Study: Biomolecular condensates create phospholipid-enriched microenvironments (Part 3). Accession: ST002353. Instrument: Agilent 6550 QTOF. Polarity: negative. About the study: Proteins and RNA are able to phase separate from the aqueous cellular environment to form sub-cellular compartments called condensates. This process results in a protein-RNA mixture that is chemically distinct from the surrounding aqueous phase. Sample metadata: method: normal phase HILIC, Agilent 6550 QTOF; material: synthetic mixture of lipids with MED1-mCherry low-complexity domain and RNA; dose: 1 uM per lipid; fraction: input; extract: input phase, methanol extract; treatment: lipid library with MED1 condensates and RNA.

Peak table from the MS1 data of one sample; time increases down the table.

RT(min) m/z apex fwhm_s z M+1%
25.95 418.031 1.8e4 7 - -
25.95 369.192 1.8e4 25 1 22
25.95 265.180 1.7e4 160 1 20
25.95 252.133 1.7e4 182 - -
25.95 194.090 1.6e4 179 - -
25.95 235.096 1.4e4 16 - -
25.95 281.155 1.4e4 13 - -
25.95 404.952 1.4e4 5 - -
25.95 655.421 1.3e4 10 1 44
25.95 167.071 1.3e4 97 - -
25.95 339.181 1.3e4 91 - -
25.95 367.176 1.2e4 49 - -
25.95 228.134 1.2e4 5 - -
25.95 395.243 1.1e4 13 - -
25.95 297.170 1.1e4 105 - -
25.95 209.082 1.1e4 48 - -
25.95 229.012 1.1e4 4 - -
25.95 283.058 1.0e4 4 - -
25.95 211.098 9.5e3 45 - -
25.95 345.054 9.3e3 7 - -
25.95 368.215 9.1e3 59 - -
25.95 325.196 9.0e3 82 - -
25.95 203.035 8.9e3 37 - -
25.95 249.114 8.9e3 27 - -
25.95 254.147 8.5e3 18 - -
25.95 236.104 8.3e3 22 - -
25.95 213.113 8.1e3 13 - -
25.95 283.118 8.0e3 17 - -
25.95 168.030 7.9e3 25 - -
25.95 341.196 7.9e3 15 - -
25.95 351.180 7.6e3 37 - -
25.95 299.150 7.2e3 23 - -
25.95 166.063 7.2e3 27 - -
25.95 198.041 7.2e3 9 - -
25.95 267.122 7.1e3 18 - -
25.95 142.976 7.0e3 6 - -
25.95 327.180 7.0e3 22 - -
25.95 266.149 7.0e3 26 - -
25.95 347.131 6.8e3 6 - -
25.95 226.146 6.8e3 10 - -
25.95 267.087 6.7e3 38 - -
25.95 749.013 6.6e3 4 - -
25.95 353.193 6.6e3 13 - -
25.95 145.097 6.4e3 7 - -
25.95 478.990 6.4e3 4 - -
25.95 341.161 5.3e3 11 - -
25.95 313.164 5.1e3 12 - -
25.95 282.106 5.1e3 20 - -
25.95 391.166 5.1e3 4 - -
25.95 280.161 5.0e3 16 - -
25.95 440.989 4.7e3 9 - -
25.95 221.118 4.6e3 10 - -
25.95 221.081 4.5e3 9 - -
25.95 127.042 4.5e3 13 - -
25.95 220.103 4.3e3 11 - -
25.95 172.986 3.7e3 10 - -
25.95 308.158 3.7e3 4 - -
25.95 248.173 3.7e3 11 - -
25.96 366.995 3.5e4 6 - -
25.96 381.011 2.5e4 5 - -
25.96 181.087 1.6e4 187 - -
25.96 237.147 1.6e4 178 - -
25.96 179.071 1.4e4 150 - -
25.96 227.093 1.1e4 92 - -
25.96 295.180 8.9e3 46 - -
25.96 345.151 8.9e3 45 - -
25.96 255.124 8.5e3 37 - -
25.96 271.031 7.6e3 4 - -
25.96 285.170 7.2e3 38 - -
25.96 368.997 6.9e3 8 - -
25.96 183.066 6.0e3 18 - -
25.96 202.035 5.1e3 5 - -
25.96 183.139 4.6e3 17 - -
25.96 416.022 4.5e3 16 - -
25.96 169.086 4.1e3 16 - -
25.98 659.085 2.0e4 12 - -
25.98 399.200 2.0e4 173 - -
25.98 429.211 1.7e4 174 - -
25.98 673.101 1.5e4 11 - -
25.98 131.071 1.5e4 148 - -
25.98 416.198 1.3e4 79 - -
25.98 249.185 1.1e4 103 - -
25.98 151.076 1.1e4 80 - -
25.98 398.202 7.8e3 20 - -
25.98 413.203 7.6e3 14 - -
25.98 225.080 6.6e3 10 - -
25.98 138.020 5.9e3 30 - -
25.98 101.024 5.6e3 16 - -
25.98 304.115 5.4e3 20 - -
26.00 635.145 2.6e4 31 1 25
26.00 351.022 1.6e4 37 - -
26.00 649.160 8.4e3 14 - -
26.00 213.149 7.4e3 30 - -
26.00 173.081 6.2e3 32 - -
26.01 303.054 1.5e4 176 - -
26.01 973.157 9.3e3 16 - -
26.01 951.176 8.2e3 9 - -
26.01 249.037 6.5e3 7 - -
26.01 987.173 6.4e3 12 - -
26.03 657.126 1.8e4 24 - -
26.03 247.042 6.0e3 12 - -
26.05 383.206 1.1e4 92 - -
26.05 176.999 9.3e3 10 - -
26.05 971.199 8.3e3 16 - -
26.05 949.216 6.9e3 10 - -
26.05 348.057 6.8e3 16 - -
26.06 643.111 2.3e4 51 1 28
26.06 281.040 7.9e3 18 - -
26.06 358.997 7.7e3 47 - -
26.06 251.014 7.6e3 21 - -
26.06 34.968 7.0e3 21 - -
26.06 320.058 6.3e3 11 - -
26.06 674.041 6.2e3 5 - -
26.08 192.032 2.6e4 68 - -
26.08 428.213 7.2e3 30 - -
26.08 269.003 6.4e3 14 - -
26.10 222.020 8.7e3 34 - -
26.10 289.217 8.6e3 12 - -
26.10 172.030 7.5e3 32 - -
26.11 287.033 8.6e3 17 - -
26.11 157.060 7.4e3 12 - -
26.13 201.025 8.7e3 22 - -
26.13 623.130 6.5e3 13 - -
26.13 407.024 5.3e3 9 - -
26.14 308.194 1.1e4 93 - -
26.14 113.989 8.3e3 44 - -
26.14 270.142 6.9e3 38 - -
26.14 167.016 6.1e3 12 - -
26.16 350.052 1.5e4 148 - -
26.16 957.183 1.4e4 66 - -
26.16 223.013 1.0e4 53 - -
26.16 254.996 7.6e3 26 - -
26.18 226.993 1.4e4 92 - -
26.18 275.056 1.2e4 109 - -
26.18 339.017 9.4e3 48 - -
26.18 103.039 6.9e3 24 - -
26.18 936.204 6.8e3 25 - -
26.20 203.946 6.0e3 15 - -
26.21 276.168 9.5e3 72 - -
26.23 349.057 1.6e4 139 - -
26.23 208.142 1.5e4 161 - -
26.23 227.164 7.3e3 36 - -
26.25 161.020 7.4e3 28 - -
26.25 430.093 6.2e3 13 - -
26.26 115.004 8.2e3 25 - -
26.26 333.037 7.3e3 26 - -
26.28 145.049 1.5e4 21 - -
26.28 332.041 1.0e4 68 - -
26.28 259.002 8.4e3 31 - -
26.28 213.150 6.9e3 9 - -
26.29 935.201 1.9e4 145 - -
26.29 326.992 1.2e4 96 - -
26.29 287.036 9.1e3 14 - -
26.29 231.139 9.1e3 56 - -
26.29 243.152 7.0e3 33 - -
26.29 173.081 6.8e3 10 - -
26.33 196.026 8.9e3 61 - -
26.33 206.015 8.9e3 54 - -
26.33 100.012 7.4e3 5 - -
26.34 141.092 1.2e4 91 - -
26.34 212.137 7.3e3 53 - -
26.36 641.152 1.9e4 152 - -
26.36 209.154 1.1e4 103 - -
26.36 147.030 8.8e3 62 - -
26.36 235.133 8.8e3 62 - -
26.38 289.031 9.1e3 44 - -
26.38 204.033 7.3e3 30 - -
26.39 103.023 1.8e4 11 - -
26.39 187.096 8.2e3 57 - -
26.39 281.041 7.1e3 13 - -
26.41 347.167 9.2e3 48 - -
26.41 347.003 8.9e3 61 - -
26.41 87.008 8.2e3 57 - -
26.43 280.042 7.2e3 5 - -
26.44 955.224 8.8e3 39 - -
26.44 179.013 8.6e3 22 - -
26.44 249.033 8.0e3 30 - -
26.46 236.034 1.5e4 12 - -
26.46 132.014 1.0e4 110 - -
26.46 358.996 7.9e3 5 - -
26.48 287.033 9.5e3 13 - -
26.48 431.090 8.6e3 40 - -
26.48 406.095 8.1e3 45 - -
26.49 633.186 1.3e4 105 - -
26.49 55.018 8.7e3 60 - -
26.51 157.061 7.6e3 8 - -
26.53 115.040 1.2e4 77 - -
26.53 203.034 8.2e3 10 - -
26.53 102.006 7.9e3 36 - -
26.53 444.109 7.0e3 8 - -
26.54 145.014 1.1e4 57 - -
26.56 308.999 1.0e4 85 - -
26.56 353.032 8.1e3 47 - -
26.57 231.049 1.2e4 105 - -
26.57 395.243 7.5e3 10 - -
26.59 185.155 1.3e4 129 - -
26.59 207.010 1.1e4 80 - -
26.59 142.994 1.0e4 68 - -
26.61 309.034 1.3e4 72 - -
26.61 259.078 8.1e3 44 - -
26.62 187.063 1.0e4 78 - -
26.62 420.110 9.0e3 49 - -
26.68 193.011 2.0e4 9 - -
26.68 463.117 9.2e3 62 - -
26.68 158.940 8.9e3 71 - -
26.68 161.020 8.1e3 5 - -
26.69 328.084 9.8e3 54 - -
26.69 248.040 9.7e3 64 - -
26.69 387.083 7.9e3 23 - -
26.71 465.112 9.6e3 72 - -
26.72 294.984 1.2e4 110 - -
26.72 115.076 1.1e4 91 - -
26.72 197.023 1.1e4 62 - -
26.72 254.995 7.6e3 15 - -
26.74 226.991 1.4e4 19 - -
26.74 445.106 8.9e3 50 - -
26.76 87.008 8.6e3 7 - -
26.77 421.105 9.3e3 64 - -
26.79 249.034 9.5e3 20 - -
26.81 288.034 1.2e4 79 - -
26.86 340.009 1.5e4 163 - -
26.86 202.999 9.7e3 15 - -
26.86 636.085 9.2e3 42 - -
26.87 295.156 1.3e4 137 - -
26.87 132.036 9.7e3 79 - -
26.89 155.071 1.1e4 82 - -
26.89 347.168 8.4e3 21 - -
26.92 154.063 9.5e3 76 - -
26.94 406.095 8.3e3 9 - -
26.99 1035.992 1.6e4 147 - -
26.99 276.994 1.4e4 191 - -
27.01 933.243 1.2e4 95 - -
27.01 196.026 1.0e4 11 - -
27.01 192.991 1.0e4 10 - -
27.01 351.042 9.6e3 32 - -
27.01 234.082 9.3e3 15 - -
27.01 187.096 8.8e3 6 - -
27.02 289.245 1.1e4 13 - -
27.04 180.991 1.0e4 92 - -
27.05 420.109 8.9e3 13 - -
27.05 331.042 8.5e3 8 - -
27.09 145.014 1.0e4 6 - -
27.09 628.140 9.6e3 71 - -
27.09 223.012 9.3e3 16 - -
27.11 197.022 9.9e3 7 - -
27.12 130.994 1.7e4 12 - -
27.12 197.081 1.2e4 119 - -
27.12 276.168 9.7e3 7 - -
27.12 464.115 9.7e3 10 - -
27.19 335.045 1.4e4 141 - -
27.19 341.009 1.3e4 137 - -
27.20 421.105 9.8e3 12 - -
27.30 202.999 9.9e3 6 - -
27.34 155.071 1.1e4 22 - -
27.39 192.016 1.5e4 6 - -
27.39 309.034 1.2e4 10 - -
27.47 120.035 1.4e4 155 - -
27.48 159.066 1.4e4 158 - -
27.48 157.089 1.2e4 117 - -
27.50 256.236 1.2e4 120 - -
27.50 294.984 1.0e4 12 - -
27.50 167.071 9.4e3 11 - -
27.52 326.993 1.1e4 54 - -
27.52 942.212 1.0e4 87 - -
27.52 309.035 9.4e3 7 - -
27.54 202.999 9.9e3 13 - -
27.58 159.939 1.4e4 125 - -
27.62 141.092 1.1e4 24 - -
27.63 231.049 1.1e4 10 - -
27.63 950.157 1.0e4 26 - -
27.67 257.139 1.3e4 158 - -
27.68 204.943 1.5e4 156 - -
27.68 153.014 1.1e4 20 - -
27.68 266.019 1.1e4 22 - -
27.78 192.015 1.7e4 5 - -
27.78 129.092 1.3e4 143 - -
27.80 192.033 2.4e4 11 - -
27.80 354.031 1.1e4 10 - -
27.82 294.984 1.0e4 7 - -
27.85 192.030 2.5e4 28 - -
27.90 235.162 1.0e4 15 - -
27.96 354.031 1.1e4 9 - -
27.98 341.009 1.1e4 10 - -
28.02 325.166 1.1e4 7 - -
28.03 153.015 1.0e4 12 - -
28.15 188.025 1.4e4 148 - -
28.16 129.092 1.1e4 9 - -
28.20 159.939 1.4e4 13 - -
28.26 256.236 1.2e4 8 - -
28.26 329.037 1.1e4 15 - -
28.39 192.016 1.5e4 8 - -
28.41 192.034 2.3e4 8 - -
28.48 265.180 1.2e4 10 - -
28.56 185.155 1.2e4 17 - -
28.58 192.016 1.7e4 18 - -
28.59 1035.992 1.2e4 12 - -
28.64 972.139 1.3e4 151 - -
28.64 131.071 1.2e4 10 - -
28.64 641.152 1.2e4 11 - -
28.71 192.030 2.4e4 17 - -
28.79 192.034 2.2e4 18 - -
